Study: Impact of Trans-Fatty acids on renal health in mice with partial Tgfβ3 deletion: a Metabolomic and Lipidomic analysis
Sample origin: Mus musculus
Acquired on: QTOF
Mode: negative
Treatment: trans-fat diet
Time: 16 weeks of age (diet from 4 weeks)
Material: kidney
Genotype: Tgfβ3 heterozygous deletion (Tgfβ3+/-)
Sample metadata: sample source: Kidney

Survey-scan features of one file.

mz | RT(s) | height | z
88.934 | 1724 | 1.0e3 | -
466.835 | 1724 | 9.7e2 | -
676.966 | 1724 | 9.6e2 | -
344.862 | 1726 | 1.1e3 | -
162.933 | 1726 | 1.0e3 | -
418.848 | 1726 | 1.0e3 | -
539.897 | 1726 | 9.6e2 | -
303.913 | 1728 | 1.0e3 | -
416.847 | 1728 | 1.0e3 | -
269.131 | 1729 | 1.0e3 | -
194.898 | 1729 | 9.8e2 | -
662.962 | 1729 | 9.5e2 | -
219.966 | 1730 | 1.9e3 | -
188.933 | 1730 | 1.8e3 | -
92.903 | 1730 | 1.7e3 | -
390.875 | 1730 | 9.7e2 | -
208.983 | 1731 | 1.4e3 | -
297.901 | 1731 | 1.2e3 | -
276.898 | 1731 | 1.2e3 | -
171.875 | 1731 | 1.0e3 | -
148.951 | 1731 | 1.0e3 | -
297.828 | 1731 | 9.8e2 | -
144.923 | 1731 | 9.6e2 | -
152.899 | 1732 | 1.4e3 | -
274.863 | 1732 | 1.2e3 | -
354.980 | 1732 | 1.1e3 | -
266.152 | 1732 | 1.0e3 | -
188.947 | 1734 | 1.8e3 | -
304.983 | 1735 | 9.5e2 | -
290.932 | 1737 | 1.0e3 | -
726.962 | 1737 | 1.0e3 | -
154.991 | 1738 | 1.3e3 | -
838.943 | 1738 | 1.2e3 | -
579.807 | 1739 | 1.0e3 | -
466.828 | 1739 | 9.9e2 | -
141.889 | 1740 | 1.2e3 | -
294.885 | 1740 | 9.6e2 | -
336.859 | 1742 | 2.4e3 | -
248.882 | 1742 | 1.2e3 | -
618.783 | 1743 | 1.3e3 | -
